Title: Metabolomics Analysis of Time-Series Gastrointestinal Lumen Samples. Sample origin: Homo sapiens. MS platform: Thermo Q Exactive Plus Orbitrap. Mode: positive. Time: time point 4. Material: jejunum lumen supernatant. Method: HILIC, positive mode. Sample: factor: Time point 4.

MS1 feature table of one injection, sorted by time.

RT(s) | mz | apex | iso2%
122 | 258.2799 | 2.3e5 | -
122 | 583.2564 | 1.8e6 | 8
122 | 664.2916 | 2.3e5 | -
123 | 214.1449 | 4.6e5 | -
124 | 272.2339 | 4.4e5 | -
125 | 449.0759 | 4.6e5 | -
125 | 88.1123 | 9.2e5 | -
126 | 60.0447 | 7.9e5 | -
126 | 198.1772 | 2.3e5 | -
126 | 214.2533 | 2.0e6 | -
127 | 74.0966 | 1.9e6 | -
127 | 230.2484 | 4.6e5 | -
127 | 123.1000 | 8.4e5 | -
128 | 60.0447 | 8.5e5 | -
129 | 74.0966 | 2.1e6 | -
129 | 77.0387 | 1.8e6 | -
129 | 123.1000 | 8.8e5 | -
129 | 214.1486 | 5.9e5 | -
129 | 464.1827 | 4.4e5 | -
129 | 509.2408 | 4.3e5 | -
129 | 288.0545 | 2.6e5 | -
129 | 61.0400 | 4.9e5 | -
129 | 394.2446 | 3.2e5 | -
129 | 422.2758 | 2.9e5 | -
129 | 60.0447 | 7.7e5 | -
131 | 102.1280 | 1.3e6 | -
131 | 146.9807 | 1.3e6 | -
131 | 88.1123 | 8.8e5 | -
131 | 245.0665 | 2.9e5 | -
131 | 121.9665 | 2.3e5 | -
132 | 60.0447 | 8.1e5 | -
132 | 214.0339 | 5.8e5 | -
132 | 124.0872 | 4.0e5 | -
132 | 103.9558 | 3.5e5 | -
132 | 77.0387 | 1.6e6 | -
133 | 74.0966 | 2.0e6 | -
133 | 60.0447 | 7.5e5 | -
134 | 522.0747 | 4.7e5 | -
134 | 214.1448 | 4.4e5 | -
135 | 74.0966 | 1.9e6 | -
136 | 454.3538 | 8.4e5 | -
136 | 478.1982 | 2.3e5 | -
136 | 426.3223 | 1.3e6 | -
137 | 383.4005 | 6.0e5 | -
137 | 214.1470 | 6.0e5 | -
138 | 455.3569 | 2.7e5 | -
138 | 134.0815 | 3.6e5 | -
139 | 583.7579 | 3.0e5 | -
139 | 86.0602 | 7.1e5 | -
140 | 60.0447 | 7.8e5 | -
140 | 74.0966 | 1.9e6 | -
140 | 146.0815 | 4.8e5 | -
141 | 346.1981 | 4.5e5 | -
141 | 449.0758 | 2.8e5 | -
141 | 102.1280 | 1.3e6 | -
141 | 95.0494 | 4.2e5 | -
141 | 479.3855 | 1.5e6 | 4
141 | 163.1332 | 1.1e6 | -
141 | 123.0477 | 5.3e5 | -
142 | 434.3275 | 2.3e6 | 5
142 | 214.0354 | 5.2e5 | -
142 | 214.1503 | 4.7e5 | -
142 | 416.3169 | 2.4e6 | -
142 | 88.1123 | 9.0e5 | -
142 | 456.3096 | 2.6e5 | -
142 | 451.3539 | 2.4e5 | -
142 | 158.1907 | 2.2e5 | -
145 | 396.1122 | 7.0e5 | -
145 | 160.0972 | 4.3e5 | -
147 | 74.0966 | 1.8e6 | -
147 | 102.1279 | 1.2e6 | -
147 | 88.1123 | 8.2e5 | -
147 | 412.3067 | 3.0e5 | -
148 | 214.0314 | 5.8e5 | -
148 | 568.2955 | 3.0e5 | -
148 | 198.1773 | 2.3e5 | -
149 | 74.0966 | 2.0e6 | -
149 | 420.2602 | 3.6e5 | -
149 | 392.2291 | 2.9e5 | -
149 | 146.9807 | 1.1e6 | -
150 | 60.0447 | 8.0e5 | -
152 | 102.1280 | 1.3e6 | -
152 | 188.1075 | 1.8e6 | -
152 | 88.1123 | 8.9e5 | -
152 | 301.1402 | 3.9e5 | -
152 | 198.1773 | 2.4e5 | -
152 | 214.0357 | 4.1e5 | -
154 | 184.1337 | 4.5e5 | -
154 | 426.3223 | 4.3e5 | -
154 | 456.3097 | 2.6e5 | -
155 | 417.3203 | 6.9e5 | -
155 | 381.1454 | 6.0e5 | -
157 | 74.0966 | 1.8e6 | -
157 | 130.1594 | 2.2e5 | -
158 | 298.0977 | 7.5e5 | -
158 | 96.0445 | 3.7e5 | -
158 | 214.0997 | 9.8e5 | -
160 | 144.9825 | 2.2e6 | -
160 | 88.1123 | 8.7e5 | -
160 | 102.1280 | 1.3e6 | -
160 | 124.0872 | 3.8e5 | -
160 | 142.1594 | 2.6e5 | -
161 | 60.0447 | 8.2e5 | -
161 | 74.0966 | 1.8e6 | -
161 | 135.1019 | 6.3e5 | -
161 | 101.0793 | 6.0e5 | -
161 | 214.1469 | 5.8e5 | -
162 | 97.0480 | 2.3e5 | -
163 | 180.1023 | 3.0e5 | -
163 | 60.0447 | 8.5e5 | -
163 | 214.0300 | 4.0e5 | -
164 | 88.1123 | 8.6e5 | -
164 | 178.1231 | 3.8e5 | -
165 | 174.0918 | 2.5e6 | -
165 | 195.0656 | 2.5e5 | -
166 | 102.1280 | 1.3e6 | -
167 | 88.1122 | 8.2e5 | -
168 | 214.1498 | 5.5e5 | -
168 | 214.0287 | 2.5e5 | -
168 | 242.1507 | 2.4e5 | -
169 | 102.1280 | 1.3e6 | -
169 | 340.2603 | 5.0e5 | -
169 | 88.1123 | 8.8e5 | -
169 | 214.0329 | 5.7e5 | -
170 | 146.9807 | 9.9e5 | -
170 | 176.1074 | 8.6e5 | -
170 | 124.0872 | 4.0e5 | -
170 | 394.2444 | 2.9e5 | -
170 | 74.0966 | 1.8e6 | -
170 | 118.0655 | 2.2e6 | -
170 | 77.0388 | 1.5e6 | -
170 | 214.0745 | 4.9e5 | -
171 | 135.1019 | 7.1e5 | -
172 | 144.9825 | 2.3e6 | -
172 | 146.9807 | 1.0e6 | -
172 | 60.0447 | 6.9e5 | -
172 | 396.1927 | 2.2e5 | -
173 | 214.1022 | 9.0e5 | -
173 | 88.1123 | 8.8e5 | -
173 | 190.1230 | 3.6e5 | -
174 | 121.0722 | 3.8e5 | -
174 | 60.0447 | 7.7e5 | -
174 | 136.1124 | 3.7e5 | -
175 | 74.0966 | 1.9e6 | -
175 | 62.0435 | 9.5e5 | -
175 | 218.1183 | 2.7e5 | -
175 | 465.3335 | 2.5e5 | -
175 | 339.3460 | 4.6e5 | -
175 | 214.0360 | 3.6e5 | -
175 | 150.0586 | 3.4e5 | -
175 | 84.0639 | 2.9e5 | -
176 | 274.1227 | 2.3e6 | 5
176 | 534.3471 | 1.6e6 | 5
176 | 102.1280 | 1.3e6 | -
176 | 86.0602 | 3.5e5 | -
176 | 398.3751 | 2.9e5 | -
176 | 62.0433 | 2.1e6 | -
176 | 74.0966 | 1.9e6 | -
176 | 447.3478 | 2.3e5 | -
177 | 92.0371 | 2.6e5 | -
177 | 62.0369 | 1.3e6 | -
178 | 274.2749 | 5.0e5 | -
178 | 481.2993 | 3.4e5 | -
178 | 244.1339 | 7.5e5 | -
178 | 366.2133 | 2.2e5 | -
178 | 182.1908 | 1.7e6 | -
179 | 74.0966 | 1.7e6 | -
179 | 61.0487 | 8.2e5 | -
180 | 247.1335 | 2.5e5 | -
181 | 214.1499 | 5.2e5 | -
181 | 214.0356 | 4.0e5 | -
182 | 60.0447 | 8.0e5 | -
182 | 316.2313 | 2.8e5 | -
182 | 214.1462 | 6.0e5 | -
183 | 572.3153 | 3.4e5 | -
183 | 101.0793 | 6.4e5 | -
184 | 351.1348 | 1.9e6 | -
184 | 571.3143 | 1.8e6 | -
184 | 102.1280 | 1.3e6 | -
184 | 214.0331 | 6.1e5 | -
184 | 396.1928 | 2.5e5 | -
185 | 60.0447 | 7.5e5 | -
185 | 207.1787 | 2.9e5 | -
185 | 164.0744 | 2.7e5 | -
185 | 562.3790 | 2.5e5 | -
185 | 88.1123 | 8.7e5 | -
185 | 141.0007 | 2.6e6 | -
185 | 135.1019 | 6.0e5 | -
186 | 77.0387 | 1.9e6 | -
186 | 74.0966 | 1.8e6 | -
187 | 279.1711 | 2.1e6 | -
188 | 74.0967 | 1.5e6 | -
188 | 60.0447 | 8.3e5 | -
188 | 280.1551 | 6.4e5 | -
188 | 431.3852 | 6.1e5 | -
189 | 60.0447 | 8.5e5 | -
189 | 214.0326 | 5.8e5 | -
189 | 124.0872 | 4.1e5 | -
189 | 103.9558 | 2.6e5 | -
190 | 135.1019 | 6.3e5 | -
190 | 92.0371 | 2.4e5 | -
190 | 74.0966 | 1.7e6 | -
191 | 164.1074 | 1.5e6 | -
191 | 88.1123 | 8.6e5 | -
192 | 230.1032 | 3.1e5 | -
192 | 74.0966 | 1.8e6 | -
192 | 60.0447 | 8.1e5 | -
193 | 214.0300 | 4.4e5 | -
194 | 74.0966 | 1.7e6 | -
195 | 61.0400 | 1.1e6 | -
195 | 198.1773 | 2.3e5 | -
195 | 77.0388 | 1.7e6 | -
195 | 60.0447 | 8.2e5 | -
195 | 135.1019 | 6.5e5 | -
195 | 204.1027 | 3.2e5 | -
195 | 103.9558 | 2.4e5 | -
196 | 61.0400 | 9.9e5 | -
196 | 91.0694 | 6.1e5 | -
197 | 91.0694 | 1.2e6 | -
197 | 60.0447 | 7.8e5 | -
198 | 426.3586 | 4.4e5 | -
199 | 74.0966 | 1.8e6 | -
199 | 91.0694 | 1.7e6 | 4
199 | 149.1368 | 3.3e5 | -
199 | 163.1332 | 1.1e6 | -
200 | 192.0693 | 2.4e5 | -
200 | 146.1179 | 1.6e6 | -
200 | 88.1123 | 8.0e5 | -
201 | 144.9825 | 2.0e6 | -
201 | 91.0694 | 1.9e6 | -
202 | 102.1280 | 1.2e6 | -
202 | 214.0337 | 5.6e5 | -
202 | 191.0708 | 4.6e5 | -
203 | 266.1030 | 8.8e5 | -
204 | 88.1123 | 9.3e5 | -
204 | 230.1031 | 3.6e5 | -
205 | 102.1280 | 1.4e6 | -
205 | 431.3848 | 6.4e5 | -
205 | 570.3110 | 1.2e6 | -
205 | 424.3431 | 3.2e5 | -
206 | 60.0447 | 8.2e5 | -
206 | 400.3433 | 2.9e5 | -
207 | 111.0919 | 2.3e5 | -
207 | 74.0966 | 1.7e6 | -
208 | 74.0966 | 1.6e6 | -
209 | 60.0447 | 8.3e5 | -
209 | 214.0351 | 4.1e5 | -
209 | 74.0966 | 1.7e6 | -
209 | 135.1019 | 6.2e5 | -
209 | 92.0371 | 3.1e5 | -
209 | 176.1074 | 6.2e5 | -
209 | 132.1022 | 3.6e5 | -
210 | 319.1297 | 1.4e6 | -
210 | 431.3932 | 1.2e6 | -
210 | 74.0966 | 1.7e6 | -
210 | 77.0388 | 1.4e6 | -
210 | 301.1191 | 6.2e5 | -
211 | 282.1191 | 8.2e5 | -
211 | 214.0309 | 6.3e5 | -
211 | 310.1506 | 2.9e5 | -
212 | 88.1123 | 8.9e5 | -
213 | 426.3588 | 2.5e5 | -
214 | 60.0447 | 8.0e5 | -
214 | 214.0355 | 4.3e5 | -
214 | 95.0494 | 4.0e5 | -
214 | 296.1348 | 3.8e5 | -
214 | 164.1075 | 2.5e5 | -
215 | 534.3472 | 6.3e5 | -
216 | 88.1123 | 8.1e5 | -
216 | 226.1194 | 3.8e5 | -
216 | 214.1440 | 3.4e5 | -
216 | 212.1036 | 5.6e5 | -
217 | 214.0305 | 4.3e5 | -
217 | 342.2648 | 1.0e6 | -
217 | 116.1073 | 2.5e5 | -
218 | 394.2963 | 3.0e5 | -
218 | 220.1185 | 1.5e6 | -
218 | 245.0960 | 2.9e5 | -
220 | 214.1496 | 5.2e5 | -
220 | 382.2962 | 6.3e5 | -
221 | 375.3306 | 2.5e6 | 3
221 | 403.3623 | 1.3e6 | -
221 | 356.2804 | 8.0e5 | -
221 | 135.1019 | 5.8e5 | -
221 | 214.1475 | 5.6e5 | -
221 | 372.3118 | 2.2e5 | -
223 | 370.2961 | 8.1e5 | -
223 | 404.3658 | 3.5e5 | -
223 | 214.1093 | 2.7e5 | -
223 | 178.1343 | 2.9e5 | -
224 | 150.0917 | 1.7e6 | -
224 | 88.1123 | 9.5e5 | -
224 | 465.3332 | 5.6e5 | -
225 | 60.0447 | 7.8e5 | -
226 | 163.1332 | 1.1e6 | -
226 | 392.2798 | 3.7e5 | -
226 | 111.0919 | 2.7e5 | -
226 | 92.0371 | 2.7e5 | -
227 | 74.0966 | 1.8e6 | -
227 | 139.0505 | 3.2e5 | -
228 | 214.1450 | 5.1e5 | -
228 | 342.2648 | 7.7e5 | -
229 | 214.0354 | 4.6e5 | -
230 | 178.1231 | 4.9e5 | -
231 | 368.2804 | 6.7e5 | -
231 | 101.0793 | 6.4e5 | -
231 | 139.0506 | 4.6e5 | -
232 | 163.1332 | 1.0e6 | -
232 | 214.0333 | 5.8e5 | -
232 | 188.1075 | 1.2e6 | -
232 | 479.3493 | 3.4e5 | -
233 | 358.2960 | 2.4e6 | 2
233 | 471.2923 | 5.4e5 | -
233 | 495.3712 | 5.1e5 | -
233 | 245.1866 | 3.0e5 | -
233 | 214.0745 | 4.1e5 | -
233 | 451.3160 | 2.2e5 | -
233 | 214.1500 | 5.6e5 | -
234 | 77.0388 | 1.6e6 | -
234 | 214.1462 | 6.4e5 | -
234 | 214.0365 | 3.1e5 | -
234 | 895.6065 | 5.5e5 | 20
234 | 382.2960 | 4.5e5 | -
234 | 112.0743 | 3.8e5 | -
234 | 375.3305 | 1.8e6 | 4
238 | 102.1280 | 2.2e6 | -
238 | 470.2888 | 1.9e6 | -
238 | 410.2909 | 3.4e5 | -
238 | 214.1508 | 3.9e5 | -
238 | 387.2022 | 3.4e5 | -
240 | 144.9825 | 1.5e6 | -
240 | 207.1386 | 1.1e6 | -
240 | 392.2797 | 2.6e5 | -
240 | 227.1030 | 2.5e5 | -
240 | 432.2602 | 4.2e5 | -
241 | 74.0966 | 1.6e6 | -
241 | 163.1332 | 1.1e6 | -
241 | 344.2805 | 4.7e5 | -
241 | 60.0447 | 8.7e5 | -
241 | 92.0371 | 3.1e5 | -
242 | 102.1280 | 1.8e6 | -
242 | 484.3643 | 5.7e5 | -
243 | 77.0388 | 1.5e6 | -
243 | 214.0325 | 6.2e5 | -
243 | 135.1019 | 6.1e5 | -
243 | 124.0872 | 4.1e5 | -
244 | 214.1474 | 5.7e5 | -
244 | 283.1295 | 3.7e5 | -
245 | 238.0717 | 6.7e5 | -
245 | 358.2710 | 2.8e5 | -
245 | 74.0966 | 1.7e6 | -
246 | 77.0389 | 1.4e6 | -
246 | 214.0343 | 5.9e5 | -
246 | 214.1440 | 4.2e5 | -
246 | 60.0447 | 7.7e5 | -
247 | 118.0654 | 2.5e6 | -
247 | 222.0770 | 2.2e5 | -
249 | 240.0984 | 3.1e5 | -
250 | 144.9825 | 1.6e6 | -
250 | 124.0396 | 5.3e5 | -
250 | 124.0872 | 3.8e5 | -
252 | 60.0447 | 8.1e5 | -
252 | 393.2477 | 2.3e5 | -
252 | 108.0810 | 7.7e5 | -
253 | 92.0371 | 3.8e5 | -
253 | 392.2441 | 1.0e6 | -
253 | 108.0810 | 7.7e5 | -
254 | 301.1191 | 1.7e6 | -
255 | 342.2648 | 1.5e6 | -
255 | 347.1862 | 8.9e5 | -
257 | 214.0299 | 4.5e5 | -
257 | 314.2334 | 4.0e5 | -
258 | 123.1000 | 8.5e5 | -
258 | 214.1484 | 6.1e5 | -
258 | 239.1183 | 2.4e5 | -
258 | 214.1445 | 3.9e5 | -
258 | 88.1123 | 1.3e6 | -
258 | 431.3853 | 6.7e5 | -
258 | 257.1140 | 2.8e5 | -
259 | 214.0341 | 5.7e5 | -
259 | 137.0714 | 3.6e5 | -
260 | 102.1280 | 1.6e6 | -
260 | 74.0966 | 1.6e6 | -
260 | 214.0710 | 2.5e5 | -
260 | 114.0916 | 4.2e5 | -
261 | 60.0448 | 8.9e5 | -
261 | 135.1019 | 6.5e5 | -
261 | 88.1123 | 1.3e6 | -
261 | 388.1978 | 2.7e5 | -
261 | 74.0967 | 1.4e6 | -
261 | 406.1870 | 5.9e5 | -
261 | 365.1217 | 2.5e5 | -
262 | 214.0308 | 5.2e5 | -
263 | 146.9807 | 8.6e5 | -
263 | 316.2491 | 6.1e5 | -
263 | 340.2493 | 3.3e5 | -
263 | 412.3068 | 6.0e5 | -
264 | 144.9825 | 1.9e6 | -
264 | 102.1281 | 1.5e6 | -
264 | 88.1123 | 1.1e6 | -
